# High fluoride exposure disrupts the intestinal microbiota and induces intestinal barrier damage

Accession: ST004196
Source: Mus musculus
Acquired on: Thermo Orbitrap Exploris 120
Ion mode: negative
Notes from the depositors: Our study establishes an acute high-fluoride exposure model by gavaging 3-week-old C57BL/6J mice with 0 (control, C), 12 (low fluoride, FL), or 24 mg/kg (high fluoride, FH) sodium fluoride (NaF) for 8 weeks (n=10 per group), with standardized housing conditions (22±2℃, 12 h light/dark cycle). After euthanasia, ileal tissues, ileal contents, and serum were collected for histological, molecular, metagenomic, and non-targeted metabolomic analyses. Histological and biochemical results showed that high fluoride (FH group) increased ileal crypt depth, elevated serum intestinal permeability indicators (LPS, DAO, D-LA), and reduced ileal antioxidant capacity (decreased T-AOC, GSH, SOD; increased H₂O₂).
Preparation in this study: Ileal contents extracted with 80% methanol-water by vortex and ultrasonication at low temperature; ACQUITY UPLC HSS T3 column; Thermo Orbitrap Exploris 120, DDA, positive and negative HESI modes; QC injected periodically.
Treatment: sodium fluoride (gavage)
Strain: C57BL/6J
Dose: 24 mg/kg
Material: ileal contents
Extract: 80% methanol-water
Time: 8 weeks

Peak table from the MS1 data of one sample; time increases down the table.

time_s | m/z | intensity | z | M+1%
283 | 841.4575 | 1.0e6 | 1 | 52
283 | 363.1934 | 5.8e5 | - | -
283 | 287.6112 | 5.3e5 | - | -
283 | 538.2836 | 5.2e5 | - | -
283 | 471.2409 | 4.4e5 | - | -
283 | 351.2166 | 4.1e5 | - | -
283 | 476.2468 | 3.8e5 | - | -
284 | 397.1681 | 1.8e6 | 1 | 28
284 | 593.3586 | 1.5e6 | 1 | 36
284 | 423.2739 | 1.0e6 | 1 | 33
284 | 285.2065 | 6.4e5 | - | -
284 | 88.3844 | 6.2e5 | - | -
284 | 753.3710 | 5.8e5 | - | -
284 | 598.2135 | 5.1e5 | 1 | 46
284 | 390.2124 | 5.0e5 | 1 | 41
284 | 895.3767 | 3.9e5 | - | -
284 | 913.3879 | 7.9e5 | 1 | 53
284 | 315.6241 | 5.3e5 | - | -
284 | 654.2728 | 4.8e5 | 1 | 43
284 | 831.4284 | 3.9e5 | - | -
284 | 325.2014 | 3.8e5 | - | -
284 | 297.6148 | 1.8e6 | 2 | 45
284 | 316.6320 | 8.6e5 | - | -
284 | 500.2936 | 6.7e5 | - | -
284 | 694.8466 | 6.1e5 | 2 | 72
284 | 231.9312 | 5.9e5 | - | -
284 | 505.3161 | 3.9e5 | - | -
284 | 295.6086 | 2.5e6 | 2 | 34
284 | 517.3164 | 1.4e6 | 1 | 39
284 | 294.6007 | 7.4e5 | 2 | 45
284 | 467.2641 | 6.4e5 | - | -
284 | 287.2222 | 4.2e5 | - | -
285 | 471.3106 | 2.4e6 | 1 | 30
285 | 377.2324 | 1.5e6 | 1 | 25
285 | 933.4675 | 1.2e6 | 1 | 53
285 | 192.9284 | 5.8e5 | - | -
285 | 515.3053 | 5.5e5 | 1 | 32
285 | 431.2434 | 4.2e5 | - | -
285 | 594.2402 | 1.7e6 | 1 | 33
285 | 153.8683 | 4.7e5 | - | -
285 | 365.2093 | 4.1e5 | - | -
285 | 227.1284 | 3.8e5 | - | -
285 | 451.3108 | 4.9e5 | - | -
286 | 703.8946 | 7.1e5 | 2 | 65
286 | 392.1819 | 5.4e5 | - | -
286 | 461.2900 | 4.1e5 | - | -
286 | 286.6033 | 4.0e5 | - | -
286 | 955.4883 | 4.0e5 | 1 | 59
286 | 550.3164 | 4.0e5 | - | -
286 | 879.5980 | 3.8e5 | - | -
286 | 721.5246 | 2.2e6 | 1 | 43
286 | 719.5086 | 8.9e5 | 1 | 43
286 | 543.2989 | 6.3e5 | 1 | 36
286 | 849.5273 | 6.1e5 | - | -
286 | 607.1297 | 5.5e5 | 1 | 57
286 | 215.0016 | 5.1e5 | - | -
286 | 578.2454 | 5.0e5 | - | -
286 | 425.2898 | 5.0e5 | 1 | 36
286 | 591.3431 | 2.9e6 | 1 | 41
286 | 629.3684 | 2.4e6 | 1 | 41
286 | 507.2053 | 1.9e6 | 1 | 37
286 | 349.2141 | 1.4e6 | 1 | 27
286 | 627.3526 | 1.3e6 | 1 | 42
286 | 500.3112 | 1.2e6 | - | -
286 | 475.2675 | 1.1e6 | 1 | 35
286 | 413.1627 | 1.0e6 | 1 | 38
286 | 555.2119 | 1.0e6 | - | -
286 | 357.1731 | 1.0e6 | - | -
286 | 470.2754 | 8.3e5 | - | -
286 | 837.5479 | 8.0e5 | 1 | 52
286 | 704.9020 | 6.9e5 | 2 | 84
286 | 907.5901 | 6.8e5 | 1 | 51
286 | 851.5406 | 6.0e5 | 1 | 38
286 | 90.6194 | 5.4e5 | - | -
286 | 376.2330 | 5.2e5 | - | -
286 | 909.6060 | 4.4e5 | 1 | 50
286 | 90.3954 | 4.0e5 | - | -
286 | 499.3070 | 2.2e6 | - | -
286 | 234.8194 | 4.4e5 | - | -
286 | 691.2683 | 3.7e5 | - | -
287 | 277.7695 | 6.9e5 | - | -
287 | 486.3430 | 6.8e5 | 1 | 27
287 | 599.2320 | 6.1e5 | 1 | 41
287 | 353.2323 | 5.3e5 | - | -
287 | 393.2636 | 5.0e5 | - | -
287 | 661.2752 | 7.8e5 | - | -
287 | 563.2308 | 6.4e5 | 1 | 42
287 | 543.2621 | 4.6e5 | - | -
287 | 463.3056 | 2.6e6 | 1 | 28
287 | 476.3004 | 1.1e6 | 1 | 47
287 | 439.2692 | 9.0e5 | 1 | 28
287 | 620.2881 | 6.8e5 | 1 | 42
287 | 871.5909 | 6.1e5 | 1 | 63
287 | 289.6165 | 5.7e5 | - | -
287 | 883.3770 | 5.0e5 | 1 | 46
287 | 421.2585 | 4.7e5 | 1 | 37
287 | 509.3111 | 2.1e6 | 1 | 37
287 | 962.6339 | 1.2e6 | 1 | 59
287 | 305.1240 | 1.1e6 | 2 | 36
287 | 961.6228 | 6.7e5 | - | -
287 | 459.2742 | 5.2e5 | 1 | 32
287 | 208.4954 | 5.1e5 | - | -
287 | 572.2894 | 5.0e5 | - | -
287 | 372.1841 | 4.2e5 | - | -
288 | 117.9284 | 2.9e6 | - | -
288 | 654.2729 | 2.8e6 | 1 | 50
288 | 556.3305 | 2.2e6 | 1 | 35
288 | 289.1205 | 2.0e6 | - | -
288 | 435.2744 | 1.5e6 | 1 | 31
288 | 469.2798 | 1.1e6 | - | -
288 | 590.3243 | 6.3e5 | - | -
288 | 311.1680 | 4.0e5 | - | -
288 | 433.2587 | 1.2e6 | 1 | 36
288 | 939.4938 | 2.5e6 | 1 | 51
288 | 473.3264 | 2.0e6 | 1 | 30
288 | 251.0920 | 4.3e5 | - | -
288 | 302.5981 | 4.2e5 | - | -
289 | 975.4704 | 8.4e5 | 1 | 59
289 | 503.3367 | 4.4e5 | 1 | 36
289 | 766.8667 | 4.2e5 | 2 | 110
289 | 485.2902 | 3.9e5 | 1 | 35
289 | 525.2518 | 2.6e6 | 1 | 33
289 | 285.2065 | 8.0e5 | 1 | 24
289 | 487.3058 | 1.7e6 | 1 | 36
289 | 243.1597 | 1.6e6 | 1 | 13
289 | 112.9854 | 9.4e5 | - | -
289 | 618.2728 | 2.3e6 | 1 | 45
289 | 651.4102 | 1.6e6 | 1 | 41
289 | 495.2953 | 1.3e6 | 1 | 34
290 | 615.2258 | 1.4e6 | 1 | 53
290 | 924.6223 | 9.8e5 | 1 | 55
290 | 561.3060 | 8.8e5 | 1 | 35
290 | 533.3118 | 6.9e5 | 1 | 33
290 | 921.5717 | 8.1e5 | 1 | 69
290 | 538.3194 | 5.0e5 | 1 | 50
291 | 907.5927 | 1.2e6 | 1 | 69
291 | 311.2222 | 6.5e5 | - | -
291 | 478.2629 | 4.4e5 | 1 | 32
291 | 193.0866 | 1.4e6 | - | -
291 | 959.6066 | 9.7e5 | - | -
291 | 484.7650 | 6.5e5 | - | -
291 | 819.5511 | 6.3e5 | 1 | 51
291 | 493.7636 | 4.8e5 | 2 | 54
291 | 491.2097 | 2.6e6 | 1 | 34
291 | 547.3269 | 1.2e6 | 1 | 38
291 | 944.6250 | 9.0e5 | 1 | 74
291 | 607.4204 | 8.7e5 | 1 | 43
291 | 539.2151 | 8.2e5 | 1 | 30
291 | 128.0099 | 8.1e5 | - | -
291 | 893.6158 | 6.7e5 | 1 | 70
291 | 427.2608 | 6.5e5 | 1 | 30
291 | 591.1352 | 5.8e5 | 1 | 37
291 | 588.3088 | 5.3e5 | - | -
291 | 317.6399 | 4.6e5 | - | -
291 | 801.4260 | 4.5e5 | 1 | 49
291 | 688.9079 | 4.5e5 | 2 | 78
291 | 376.2962 | 4.3e5 | - | -
291 | 459.2720 | 4.0e5 | - | -
291 | 601.2467 | 8.4e5 | 1 | 44
291 | 214.8589 | 7.4e5 | - | -
291 | 509.2211 | 5.1e5 | - | -
292 | 492.7624 | 2.3e6 | - | -
292 | 217.8535 | 1.3e6 | - | -
292 | 218.8521 | 4.5e5 | - | -
292 | 607.3479 | 4.3e5 | - | -
292 | 687.3310 | 1.4e6 | 1 | 36
292 | 237.1126 | 8.0e5 | - | -
292 | 309.2063 | 7.9e5 | - | -
292 | 316.7784 | 5.2e5 | - | -
292 | 695.8973 | 4.9e5 | 2 | 78
292 | 255.1597 | 1.7e6 | 1 | 13
292 | 136.8913 | 1.7e6 | - | -
292 | 473.2514 | 1.6e6 | 1 | 32
292 | 958.6032 | 1.6e6 | - | -
292 | 553.1943 | 1.3e6 | 1 | 25
292 | 506.3480 | 9.1e5 | - | -
292 | 491.7542 | 7.8e5 | 2 | 46
292 | 135.8945 | 6.6e5 | - | -
292 | 833.5192 | 5.9e5 | - | -
292 | 777.5159 | 5.5e5 | 1 | 43
292 | 765.4603 | 5.3e5 | - | -
292 | 545.1824 | 5.1e5 | 1 | 33
292 | 463.2227 | 4.6e5 | - | -
293 | 197.8075 | 2.1e6 | - | -
293 | 195.8104 | 1.8e6 | - | -
293 | 847.5112 | 1.3e6 | 1 | 65
293 | 521.2050 | 1.0e6 | - | -
293 | 423.2743 | 9.7e5 | - | -
293 | 199.8046 | 9.6e5 | - | -
293 | 605.1136 | 7.6e5 | 1 | 57
293 | 116.9311 | 5.9e5 | - | -
293 | 90.1714 | 5.1e5 | - | -
293 | 343.2480 | 5.0e5 | - | -
293 | 871.5760 | 5.0e5 | 1 | 73
293 | 702.8869 | 4.4e5 | - | -
293 | 535.2884 | 3.7e5 | - | -
293 | 913.4671 | 3.7e5 | - | -
293 | 849.5232 | 1.3e6 | 1 | 53
293 | 279.7664 | 7.2e5 | - | -
293 | 835.5324 | 5.8e5 | 1 | 70
293 | 475.2670 | 1.5e6 | - | -
293 | 703.8938 | 1.3e6 | 2 | 66
293 | 960.6166 | 1.3e6 | 1 | 51
293 | 607.1301 | 1.2e6 | - | -
293 | 311.1855 | 9.2e5 | - | -
293 | 801.5778 | 8.6e5 | - | -
293 | 555.2116 | 7.8e5 | - | -
293 | 471.3105 | 7.6e5 | - | -
293 | 536.2983 | 6.6e5 | - | -
293 | 472.2442 | 6.3e5 | - | -
293 | 181.0714 | 4.8e5 | - | -
293 | 501.2619 | 3.0e6 | 2 | 55
293 | 90.3953 | 1.7e6 | - | -
293 | 315.2532 | 1.6e6 | - | -
293 | 909.6067 | 1.3e6 | - | -
294 | 446.2561 | 2.1e6 | - | -
294 | 696.9055 | 1.4e6 | 2 | 98
294 | 873.5885 | 1.0e6 | - | -
294 | 933.4982 | 1.6e6 | 1 | 77
294 | 90.9534 | 1.3e6 | - | -
294 | 239.0592 | 1.3e6 | - | -
294 | 113.3200 | 6.4e5 | - | -
294 | 133.9233 | 6.0e5 | - | -
295 | 132.9232 | 2.9e6 | - | -
295 | 203.8941 | 2.1e6 | - | -
295 | 816.6983 | 1.6e6 | - | -
295 | 204.1450 | 1.2e6 | - | -
295 | 203.8876 | 7.5e5 | - | -
295 | 204.1388 | 7.1e5 | - | -
295 | 98.9389 | 1.6e6 | - | -
295 | 910.0498 | 1.0e6 | - | -
295 | 102.9317 | 9.6e5 | - | -
295 | 818.6262 | 7.2e5 | - | -
295 | 101.8205 | 5.1e5 | - | -
295 | 505.2100 | 1.4e6 | - | -
295 | 497.3112 | 9.2e5 | - | -
295 | 116.9209 | 4.7e5 | - | -
295 | 910.6116 | 1.1e6 | - | -
295 | 113.3222 | 1.1e6 | - | -
295 | 453.5309 | 5.7e5 | - | -
295 | 392.1817 | 4.6e5 | - | -
296 | 916.4931 | 1.5e6 | 1 | 67
296 | 879.5278 | 1.4e6 | 1 | 64
296 | 703.8937 | 9.2e5 | - | -
296 | 878.5630 | 7.9e5 | - | -
296 | 453.0307 | 6.2e5 | - | -
296 | 99.9258 | 5.1e5 | - | -
296 | 527.2195 | 2.9e6 | - | -
296 | 854.5416 | 2.4e6 | - | -
296 | 873.5965 | 1.8e6 | - | -
296 | 410.2874 | 1.6e6 | - | -
296 | 915.4889 | 1.5e6 | - | -
296 | 909.0440 | 1.5e6 | 2 | 72
296 | 495.2958 | 7.1e5 | - | -
296 | 128.9283 | 5.3e5 | - | -
296 | 523.2206 | 1.7e6 | - | -
296 | 483.2950 | 5.4e5 | - | -
296 | 506.1915 | 5.1e5 | - | -
297 | 594.3057 | 8.3e5 | - | -
297 | 955.4850 | 6.7e5 | - | -
297 | 498.2886 | 6.0e5 | - | -
297 | 316.6320 | 5.8e5 | - | -
297 | 607.1296 | 1.5e6 | 1 | 53
297 | 88.8417 | 1.4e6 | - | -
297 | 767.4768 | 1.0e6 | - | -
297 | 401.1995 | 3.9e5 | - | -
297 | 475.2667 | 1.5e6 | 1 | 31
297 | 88.9536 | 1.1e6 | - | -
297 | 555.2106 | 1.0e6 | - | -
297 | 441.2399 | 6.7e5 | - | -
297 | 221.0848 | 6.3e5 | - | -
297 | 697.9073 | 6.1e5 | 2 | 69
297 | 538.3524 | 5.9e5 | - | -
297 | 536.2992 | 5.2e5 | - | -
297 | 935.5525 | 3.8e5 | - | -
297 | 693.2829 | 8.1e5 | 1 | 50
297 | 835.5466 | 6.4e5 | - | -
297 | 901.5009 | 5.1e5 | - | -
297 | 478.2624 | 5.1e5 | - | -
297 | 301.1472 | 4.8e5 | - | -
297 | 215.0016 | 4.6e5 | - | -
297 | 287.6111 | 3.8e5 | - | -
298 | 471.2414 | 3.2e6 | 1 | 28
298 | 797.5559 | 2.8e6 | 1 | 46
298 | 87.1763 | 1.0e6 | - | -
298 | 661.2749 | 6.9e5 | - | -
298 | 489.2145 | 5.3e5 | - | -
298 | 985.6511 | 5.3e5 | 1 | 75
298 | 885.5536 | 4.0e5 | - | -
298 | 87.0648 | 2.1e6 | - | -
298 | 591.1349 | 2.0e6 | 1 | 50
298 | 217.8535 | 1.6e6 | - | -
298 | 483.2724 | 1.5e6 | - | -
298 | 688.9081 | 1.4e6 | 2 | 78
298 | 525.3024 | 1.2e6 | - | -
298 | 484.7647 | 1.0e6 | 2 | 54
298 | 499.3065 | 9.7e5 | 1 | 39
298 | 214.8589 | 8.1e5 | - | -
298 | 885.5015 | 8.0e5 | 1 | 45
298 | 863.5326 | 6.0e5 | - | -
298 | 857.5960 | 5.9e5 | - | -
298 | 781.5611 | 5.0e5 | - | -
298 | 510.1841 | 4.9e5 | - | -
298 | 109.3233 | 3.7e5 | - | -
298 | 427.2611 | 2.6e6 | 1 | 35
298 | 819.5527 | 1.8e6 | 1 | 69
298 | 427.1418 | 7.1e5 | 1 | 31
298 | 518.3484 | 5.4e5 | - | -
298 | 491.7542 | 5.2e5 | 2 | 92
298 | 302.5981 | 4.6e5 | - | -
298 | 540.2186 | 4.3e5 | - | -
298 | 719.5087 | 3.9e5 | 1 | 59
298 | 953.7071 | 3.9e5 | 1 | 50
298 | 509.2206 | 2.6e6 | 1 | 44
298 | 311.2222 | 1.6e6 | - | -
298 | 459.2718 | 1.3e6 | 1 | 28
298 | 541.2099 | 5.8e5 | 1 | 35
298 | 117.0191 | 5.3e5 | - | -
298 | 496.2733 | 4.3e5 | - | -
299 | 594.2405 | 1.1e6 | 1 | 35
299 | 805.5584 | 5.9e5 | - | -
299 | 313.2379 | 5.6e5 | - | -
299 | 520.3017 | 3.7e5 | - | -
299 | 478.2928 | 3.6e5 | 1 | 43
299 | 539.2152 | 1.5e6 | - | -
299 | 525.2516 | 1.1e6 | 1 | 37
299 | 467.2639 | 6.5e5 | - | -
300 | 596.3219 | 1.9e6 | 1 | 40
300 | 607.4205 | 8.0e5 | - | -
300 | 316.7783 | 6.0e5 | - | -
300 | 298.1156 | 5.3e5 | - | -
300 | 495.3317 | 4.3e5 | - | -
300 | 552.3319 | 1.6e6 | 1 | 48
300 | 763.4262 | 7.7e5 | 1 | 54
300 | 385.2372 | 5.2e5 | - | -
300 | 431.2429 | 3.8e5 | - | -
300 | 448.3058 | 9.4e5 | 1 | 28
300 | 362.2902 | 5.2e5 | 1 | 25
300 | 947.4836 | 4.0e5 | 1 | 58
301 | 601.2470 | 8.0e5 | 1 | 46
301 | 547.3265 | 4.8e5 | 1 | 40
301 | 295.6085 | 1.8e6 | 2 | 34
301 | 297.6146 | 1.0e6 | - | -
301 | 505.3165 | 4.0e5 | - | -
301 | 349.2141 | 3.1e6 | 1 | 22
301 | 433.2587 | 1.4e6 | 1 | 33
301 | 289.1205 | 1.3e6 | - | -
301 | 305.1240 | 9.4e5 | - | -
301 | 329.2328 | 6.4e5 | - | -
301 | 257.1754 | 4.2e5 | - | -
302 | 620.2886 | 2.8e6 | 1 | 44
302 | 556.3393 | 8.3e5 | 1 | 43
302 | 517.3165 | 7.2e5 | 1 | 40
302 | 633.3995 | 6.4e5 | 1 | 48
302 | 289.6167 | 4.3e5 | - | -
302 | 449.1398 | 4.2e5 | - | -
302 | 471.3107 | 1.7e6 | 1 | 32
302 | 928.6502 | 6.8e5 | 1 | 63
302 | 771.4158 | 4.8e5 | 1 | 41
302 | 538.3528 | 1.7e6 | 1 | 42
302 | 555.2106 | 6.2e5 | - | -
302 | 221.0854 | 5.7e5 | - | -
302 | 404.2467 | 4.9e5 | - | -
302 | 484.2757 | 4.0e5 | - | -
302 | 117.9284 | 3.1e6 | - | -
302 | 293.1784 | 2.2e6 | - | -
302 | 377.2324 | 5.6e5 | 1 | 25
302 | 449.2536 | 4.9e5 | - | -
302 | 317.6398 | 4.4e5 | - | -
303 | 401.1634 | 7.8e5 | - | -
303 | 407.3256 | 3.9e5 | - | -
303 | 599.2307 | 2.7e6 | 1 | 45
303 | 907.5925 | 1.5e6 | 1 | 57
303 | 567.2932 | 4.2e5 | - | -
303 | 483.3110 | 4.1e5 | - | -
304 | 530.2869 | 8.9e5 | - | -
304 | 617.3434 | 3.9e5 | - | -
304 | 700.2774 | 3.8e5 | 1 | 46
304 | 453.3263 | 3.7e5 | - | -
304 | 485.3264 | 3.1e6 | 1 | 35
304 | 962.6345 | 2.7e6 | 1 | 69
304 | 531.3316 | 1.8e6 | 1 | 34
304 | 590.3243 | 1.5e6 | 1 | 48
304 | 944.6238 | 1.2e6 | 1 | 56
304 | 889.5816 | 7.5e5 | 1 | 74
304 | 574.2943 | 5.7e5 | 2 | 52
304 | 622.3351 | 5.3e5 | 1 | 57
304 | 893.6128 | 4.3e5 | 1 | 58
304 | 652.2792 | 4.0e5 | 1 | 32
304 | 797.5560 | 2.6e6 | 1 | 47
304 | 425.2453 | 2.0e6 | 1 | 32
304 | 489.1940 | 1.0e6 | 1 | 34
304 | 779.5470 | 8.4e5 | 1 | 65
304 | 491.7546 | 4.2e5 | - | -
304 | 537.1992 | 3.8e5 | - | -
304 | 117.9284 | 3.3e6 | - | -
304 | 529.2836 | 2.8e6 | - | -
305 | 795.5402 | 1.0e6 | 1 | 68
305 | 505.1889 | 4.3e5 | - | -
305 | 703.5138 | 3.0e6 | 1 | 45
